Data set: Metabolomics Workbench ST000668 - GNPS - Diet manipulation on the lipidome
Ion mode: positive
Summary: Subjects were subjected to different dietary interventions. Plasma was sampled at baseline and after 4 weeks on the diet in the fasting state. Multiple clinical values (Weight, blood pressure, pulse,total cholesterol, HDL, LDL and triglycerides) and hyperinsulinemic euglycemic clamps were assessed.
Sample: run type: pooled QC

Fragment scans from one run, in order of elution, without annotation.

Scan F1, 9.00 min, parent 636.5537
- over 70%: 478.3873	529.4633	608.6310
- 30 to 70%: 219.0886	237.0635	279.0925	545.4597	590.6197
- 10 to 30%: 149.0210	161.0957	177.0444	195.0159	203.1071	219.0611	259.1642	268.3094	473.3949	473.4187	608.5565
- up to 10%: 149.1339	217.1548	218.0682	219.1708	219.1904	229.1586	237.0997	275.1691	279.1387	608.5159

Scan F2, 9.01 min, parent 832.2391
- over 70%: 832.2407
- 30 to 70%: 829.7117
- 10 to 30%: 355.0712
- up to 10%: 184.0731	239.0957	299.0615	359.0272	415.0349	429.0888	503.1086	577.1268	732.6274

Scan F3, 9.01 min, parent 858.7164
- over 70%: 832.2384
- 10 to 30%: 299.0616	355.0693	829.7104
- up to 10%: 239.0946	359.0280	429.0876	503.1082	858.7084

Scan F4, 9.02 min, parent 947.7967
- over 70%: 945.7797
- 30 to 70%: 906.7645	947.7970
- 10 to 30%: 577.5164	832.2394
- up to 10%: 606.4764	607.4847	615.4992	632.4968	633.5027	829.7120	871.7394

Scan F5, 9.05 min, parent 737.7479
- over 70%: 709.5501
- 30 to 70%: 369.3503	646.6478	737.7457
- 10 to 30%: 59.0628	88.1133	669.5592	704.5685	709.7003
- up to 10%: 278.2816	341.2084	632.6333	650.6443	664.6608	709.6202

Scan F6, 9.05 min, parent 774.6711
- over 70%: 737.6182
- 10 to 30%: 646.6522	709.5513	737.7504	745.6229
- up to 10%: 184.0726	369.3542	632.6344	669.5692	709.6932	745.5629

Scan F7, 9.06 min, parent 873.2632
- over 70%: 867.6978
- 30 to 70%: 827.7069
- 10 to 30%: 549.4836	737.6163	862.7468	873.2633
- up to 10%: 571.4716	599.5003	709.5442	737.7450	786.5906

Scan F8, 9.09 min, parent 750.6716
- over 70%: 685.5503	686.5542
- 30 to 70%: 686.6372
- 10 to 30%: 88.1134	634.6435	647.4540	652.6586	750.6714
- up to 10%: 317.2079	318.2138

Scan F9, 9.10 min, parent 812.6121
- over 70%: 786.5986
- 30 to 70%: 184.0730	812.6125
- 10 to 30%: 782.5675
- up to 10%: 685.5526	686.5543	686.6432

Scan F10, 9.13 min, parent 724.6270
- over 70%: 724.6252
- 30 to 70%: 369.3512	721.6219
- 10 to 30%: 696.5880
- up to 10%: 59.0621	311.2209	370.3547	397.3806	645.5546	680.6162	721.4793

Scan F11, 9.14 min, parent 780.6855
- over 70%: 766.6694
- 10 to 30%: 724.6257	780.6820
- up to 10%: 102.1281	721.6247	766.5768

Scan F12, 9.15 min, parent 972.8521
- over 70%: 929.7769
- 10 to 30%: 766.6675
- up to 10%: 602.5209	630.4791	780.5475	780.6791	894.7217	912.7316

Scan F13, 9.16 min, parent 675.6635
- over 70%: 640.6284
- 10 to 30%: 360.3528	369.3518	675.6614
- up to 10%: 645.5582

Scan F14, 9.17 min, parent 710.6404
- over 70%: 640.6279
- 30 to 70%: 369.3521	710.6406
- 10 to 30%: 360.3520	675.6608
- up to 10%: 692.6318

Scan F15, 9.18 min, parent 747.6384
- over 70%: 369.3509	711.5651	734.6406	747.6348
- 30 to 70%: 59.0626
- 10 to 30%: 716.6300	730.6172
- up to 10%: 184.0733	575.5030	640.6244	671.5712	695.5727	710.6385	711.6382	734.5670

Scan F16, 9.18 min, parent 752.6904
- over 70%: 752.6869
- 30 to 70%: 88.1132	369.3497	711.5652	734.6384	747.6354
- up to 10%: 640.6241	695.5682	710.6309	711.6339	716.6339	730.6036	734.5551	734.5795

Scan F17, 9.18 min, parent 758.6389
- over 70%: 752.6894
- 30 to 70%: 184.0732	369.3505	734.6391	747.6384
- 10 to 30%: 711.5660	758.6409
- up to 10%: 716.6292	752.5575

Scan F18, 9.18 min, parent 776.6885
- over 70%: 758.5677
- 30 to 70%: 184.0726	776.6865
- 10 to 30%: 88.1130	747.6340	752.6882	758.6351
- up to 10%: 369.3512	711.5694	734.6396

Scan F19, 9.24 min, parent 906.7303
- over 70%: 891.7026	906.7330
- 30 to 70%: 856.7441
- 10 to 30%: 600.5037	810.5972
- up to 10%: 184.0728	573.4879	574.4891	577.5173	578.5173	599.5022	723.6364	735.6422	838.7378

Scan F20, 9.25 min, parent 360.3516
- over 70%: 360.3510
- 10 to 30%: 57.0731	303.2314
- up to 10%: 55.0602	61.0631	69.0852	71.0868	85.1020	95.0843	105.0317	131.0846	145.1002	147.1204	157.1080	163.0720	169.1025	183.1159	197.1289	203.1774	215.1366	227.2108	230.2203	233.1462	237.1821	243.2108	261.1835	263.2740	267.2090	281.2806	285.2212	286.2000	299.2849	300.3039	304.2422	343.1068	343.1513

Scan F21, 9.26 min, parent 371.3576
- over 70%: 369.3509
- 10 to 30%: 367.3348	371.3554
- up to 10%: 147.1166	161.1317	175.1477

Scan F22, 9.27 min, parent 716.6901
- over 70%: 369.3506	703.6953
- 30 to 70%: 59.0626	703.5519	716.6924
- 10 to 30%: 367.3344	647.5685	682.6209
- up to 10%: 184.0720

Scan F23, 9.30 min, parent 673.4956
- over 70%: 369.3507	671.5730
- 10 to 30%: 370.3533
- up to 10%: 303.2301	367.3337	371.3569	638.6114

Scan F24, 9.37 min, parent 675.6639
- over 70%: 640.6262
- 30 to 70%: 360.3521
- 10 to 30%: 675.6647
- up to 10%: 642.2803	658.6390

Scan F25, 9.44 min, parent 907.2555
- over 70%: 907.2559
- 30 to 70%: 750.6729
- up to 10%: 184.0734	355.0681	356.0708	429.0877	430.0882

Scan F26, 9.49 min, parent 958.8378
- over 70%: 958.8362
- 30 to 70%: 897.7494	914.7748
- 10 to 30%: 603.5317	615.4947	879.7407
- up to 10%: 88.1126	277.2162	577.5169	597.4874	605.5463	617.5117	623.5007

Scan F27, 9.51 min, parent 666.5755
- over 70%: 369.3517
- 10 to 30%: 277.2161	663.5665
- up to 10%: 147.1164	161.1326	295.2262

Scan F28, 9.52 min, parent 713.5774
- over 70%: 369.3510	685.5504	708.6254
- 30 to 70%: 713.5831
- 10 to 30%: 295.2268
- up to 10%: 277.2166	317.2093	439.3759	440.3793	663.5652	673.5911

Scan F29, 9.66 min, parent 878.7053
- over 70%: 769.6276	878.6945
- 30 to 70%: 834.7211
- 10 to 30%: 184.0733	523.4691	834.5958
- up to 10%: 575.4983	577.5175	603.5340	817.6815	834.6606

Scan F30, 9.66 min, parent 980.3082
- over 70%: 963.7261
- 30 to 70%: 878.6981
- 10 to 30%: 299.0614	355.0692	429.0878	503.1064	655.4893	769.6295
- up to 10%: 239.0948	291.2315	359.0277	834.5948	834.7204

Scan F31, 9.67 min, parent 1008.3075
- over 70%: 980.2745
- 30 to 70%: 963.7237
- 10 to 30%: 980.7553
- up to 10%: 299.0606	355.0696	429.0878	503.1064	655.4964	878.6982	1008.3035

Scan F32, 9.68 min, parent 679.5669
- over 70%: 478.3880
- 30 to 70%: 492.3967
- 10 to 30%: 363.1687	429.3696
- up to 10%: 307.1065	353.2045	419.2188	492.4406

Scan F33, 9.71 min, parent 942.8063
- over 70%: 871.6765
- 30 to 70%: 866.7216	942.7992
- 10 to 30%: 605.5481	907.7714
- up to 10%: 597.4864	623.5009	795.6438	849.6939

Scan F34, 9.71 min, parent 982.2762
- over 70%: 871.6790	942.7816	982.2727
- 30 to 70%: 605.5490	866.7174	907.7723
- up to 10%: 285.2198	597.4852	603.5327	623.5001	625.5168	795.6442	849.6962	965.7275

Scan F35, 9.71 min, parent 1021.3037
- over 70%: 982.2759
- 30 to 70%: 871.6751	907.7742	942.7484
- 10 to 30%: 605.5483	866.7223	942.8014	965.7339	1021.2994
- up to 10%: 59.0630	299.0611	355.0710	429.0901	430.0871	431.0869	503.1094	623.5012	964.7352

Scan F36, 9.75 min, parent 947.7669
- over 70%: 897.6940
- 10 to 30%: 892.7359

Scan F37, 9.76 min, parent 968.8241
- over 70%: 947.7248
- 30 to 70%: 897.6890
- up to 10%: 933.7880

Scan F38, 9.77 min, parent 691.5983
- over 70%: 149.0238
- 30 to 70%: 177.0075	195.0141	195.0520	219.0562	279.0901
- 10 to 30%: 128.0591	177.0409	209.0744	219.0874	237.0667	237.1004	279.1102	279.1439	295.2284
- up to 10%: 121.0307	173.0512	219.0996	323.2599

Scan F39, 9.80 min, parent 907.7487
- over 70%: 868.7373
- 30 to 70%: 571.4711	573.4860	597.4877
- 10 to 30%: 851.7095	907.7440
- up to 10%: 599.5029	847.6763

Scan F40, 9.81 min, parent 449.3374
- over 70%: 59.0624
- 30 to 70%: 367.3333
- 10 to 30%: 149.0212	391.2833	436.3434
- up to 10%: 133.1027	135.1136	145.1036	167.0346	247.2417	279.1571
